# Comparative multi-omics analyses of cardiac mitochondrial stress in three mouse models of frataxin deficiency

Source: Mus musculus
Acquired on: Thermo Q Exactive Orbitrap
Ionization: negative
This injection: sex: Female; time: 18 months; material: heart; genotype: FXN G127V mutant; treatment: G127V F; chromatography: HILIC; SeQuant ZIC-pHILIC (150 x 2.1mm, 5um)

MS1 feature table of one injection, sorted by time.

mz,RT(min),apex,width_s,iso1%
260.953,14.55,1.3e4,16,-
127.034,14.55,1.2e4,11,-
433.983,14.57,7.1e4,15,-
178.963,14.57,5.8e4,19,-
200.945,14.57,5.5e4,21,-
270.925,14.57,4.9e4,19,-
254.904,14.57,3.3e4,15,-
218.905,14.57,3.2e4,15,-
314.877,14.57,2.1e4,9,-
604.070,14.57,1.6e4,13,-
112.012,14.57,1.4e4,15,-
136.015,14.57,1.3e4,13,-
161.010,14.57,1.2e4,8,-
103.004,14.59,5.1e4,25,-
218.944,14.59,2.3e4,12,-
260.873,14.59,1.3e4,11,-
232.010,14.61,7.7e4,19,-
252.915,14.61,3.8e4,16,-
206.003,14.61,2.0e4,98,-
312.894,14.61,1.7e4,13,-
195.041,14.61,1.3e4,17,-
244.985,14.61,1.3e4,15,-
174.019,14.61,1.2e4,19,-
129.030,14.64,4.3e4,418,-
535.084,14.64,3.6e4,40,-
254.949,14.64,2.5e4,17,-
160.025,14.64,2.0e4,30,-
429.050,14.64,1.4e4,27,-
125.900,14.64,1.3e4,12,-
141.067,14.64,1.2e4,15,-
254.982,14.66,8.2e4,20,-
131.082,14.66,4.1e4,20,-
274.872,14.66,1.4e4,8,-
183.066,14.66,1.2e4,21,-
357.998,14.68,7.2e4,20,-
150.001,14.68,3.2e4,8,-
230.997,14.68,3.2e4,15,-
181.938,14.68,1.6e4,19,-
136.991,14.68,1.4e4,13,-
98.036,14.68,1.3e4,11,-
159.114,14.70,7.4e4,23,-
158.950,14.70,1.8e4,79,-
380.543,14.70,1.2e4,12,-
128.031,14.73,1.9e4,38,-
125.047,14.73,1.5e4,30,-
118.005,14.73,1.3e4,56,-
168.041,14.73,1.2e4,8,-
237.098,14.73,1.2e4,11,-
177.031,14.75,3.2e4,71,-
168.005,14.75,1.3e4,12,-
157.033,14.75,1.3e4,19,-
141.011,14.75,1.2e4,15,-
200.961,14.77,2.5e4,46,-
298.931,14.84,3.7e4,62,-
166.054,14.84,1.8e4,280,-
146.966,14.84,1.8e4,9,-
276.940,14.84,1.7e4,12,-
156.925,14.84,1.6e4,11,-
381.009,14.84,1.5e4,12,-
261.017,14.84,1.3e4,12,-
260.976,14.86,7.1e4,172,-
150.001,14.86,3.2e4,20,-
181.947,14.86,1.7e4,138,-
156.001,14.86,1.6e4,185,-
364.960,14.86,1.6e4,8,-
292.915,14.86,1.5e4,55,-
246.981,14.86,1.4e4,11,-
137.072,14.86,1.2e4,15,-
135.031,14.88,4.6e4,93,-
199.134,14.88,1.3e4,13,-
238.981,14.91,2.5e4,78,-
130.061,14.91,2.3e4,164,-
336.887,14.91,1.9e4,90,-
191.046,14.91,1.7e4,83,-
196.025,14.91,1.4e4,18,-
186.041,14.91,1.3e4,22,-
185.118,14.93,2.2e4,352,-
154.993,14.93,2.1e4,309,-
171.030,14.95,1.8e4,257,-
253.093,14.95,1.5e4,142,-
166.994,14.95,1.2e4,23,-
176.981,14.95,1.2e4,12,-
332.960,14.97,4.3e4,19,-
191.034,14.97,3.1e4,31,-
198.077,14.97,1.3e4,66,-
273.010,15.00,1.1e5,20,16
310.965,15.00,3.3e4,20,-
119.039,15.00,1.8e4,179,-
119.025,15.00,1.8e4,40,-
332.948,15.00,1.7e4,24,-
205.072,15.00,1.5e4,24,-
189.040,15.00,1.2e4,27,-
120.045,15.00,1.2e4,9,-
80.975,15.00,1.2e4,63,-
293.997,15.02,3.6e4,24,-
288.988,15.02,3.3e4,19,-
372.970,15.02,2.0e4,24,-
109.008,15.02,1.3e4,34,-
327.114,15.02,1.3e4,13,-
304.188,15.04,5.6e4,24,-
230.151,15.04,2.7e4,21,-
232.988,15.04,2.7e4,17,-
217.016,15.04,2.7e4,20,-
312.955,15.04,1.7e4,24,-
97.041,15.04,1.3e4,47,-
125.900,15.04,1.2e4,16,-
168.999,15.06,3.0e4,16,-
191.009,15.06,3.0e4,24,-
273.022,15.06,2.9e4,17,-
173.057,15.06,1.3e4,13,-
183.041,15.06,1.2e4,17,-
376.995,15.06,1.2e4,15,-
208.054,15.06,1.2e4,31,-
310.978,15.08,8.7e4,17,-
213.002,15.08,7.7e4,21,-
295.004,15.08,4.3e4,21,-
405.028,15.08,2.4e4,13,-
190.950,15.08,2.2e4,27,-
241.217,15.08,1.2e4,27,-
144.992,15.08,1.2e4,11,-
191.027,15.11,6.2e4,23,-
304.061,15.11,5.7e4,17,-
150.001,15.11,3.1e4,9,-
191.031,15.11,2.6e4,19,-
191.005,15.11,1.7e4,15,-
171.041,15.11,1.6e4,171,-
358.054,15.11,1.4e4,12,-
121.004,15.11,1.3e4,35,-
237.098,15.11,1.2e4,59,-
159.041,15.11,1.2e4,34,-
200.056,15.13,1.2e4,35,-
203.023,15.17,4.4e4,280,-
175.025,15.17,3.0e4,24,-
119.030,15.17,2.0e4,289,-
154.034,15.17,1.4e4,13,-
122.036,15.20,1.2e4,44,-
243.062,15.22,1.3e4,79,-
157.014,15.22,1.3e4,20,-
164.957,15.22,1.2e4,15,-
193.050,15.24,1.3e4,7,-
127.034,15.24,1.2e4,44,-
114.936,15.26,5.4e4,58,-
191.046,15.29,1.5e4,144,-
177.055,15.29,1.3e4,40,-
422.087,15.31,3.6e4,12,-
150.001,15.31,2.9e4,19,-
205.072,15.31,1.2e4,36,-
138.067,15.31,1.2e4,28,-
117.024,15.31,1.2e4,59,-
183.041,15.31,1.2e4,17,-
484.048,15.33,7.7e4,16,17
174.019,15.33,1.5e4,22,-
119.024,15.33,1.5e4,36,-
582.026,15.33,1.5e4,16,-
199.134,15.33,1.3e4,38,-
506.030,15.33,1.3e4,8,-
125.061,15.33,1.3e4,13,-
604.008,15.35,1.4e4,9,-
132.057,15.35,1.3e4,59,-
220.996,15.35,1.3e4,30,-
114.003,15.38,1.8e4,291,-
165.041,15.38,1.3e4,19,-
209.057,15.38,1.2e4,66,-
108.997,15.38,1.2e4,20,-
260.964,15.40,1.7e4,56,-
173.118,15.40,1.6e4,282,-
261.017,15.40,1.6e4,30,-
365.031,15.40,1.5e4,20,-
137.072,15.40,1.2e4,19,-
83.014,15.42,1.2e4,43,-
154.965,15.47,8.3e4,19,-
114.030,15.47,2.0e4,51,-
132.868,15.47,1.5e4,27,-
125.900,15.47,1.3e4,15,-
323.146,15.49,2.3e4,20,-
276.941,15.49,2.1e4,160,-
358.943,15.49,1.8e4,54,-
263.012,15.49,1.4e4,19,-
219.007,15.49,1.2e4,27,-
118.041,15.51,2.7e4,145,-
364.960,15.51,1.8e4,20,-
216.981,15.51,1.3e4,9,-
192.103,15.51,1.2e4,19,-
193.050,15.51,1.2e4,9,-
135.031,15.53,4.6e4,125,-
116.983,15.53,4.1e4,31,-
381.009,15.53,1.7e4,44,-
164.994,15.53,1.2e4,20,-
177.055,15.56,1.4e4,62,-
136.015,15.56,1.3e4,44,-
184.938,15.58,1.2e4,19,-
200.056,15.60,1.3e4,23,-
120.045,15.62,1.3e4,36,-
241.217,15.65,1.2e4,31,-
175.051,15.67,2.3e4,261,-
239.140,15.67,1.9e4,255,-
109.000,15.67,1.3e4,79,-
89.002,15.67,1.2e4,32,-
338.988,15.69,3.4e4,103,-
170.997,15.69,1.9e4,35,-
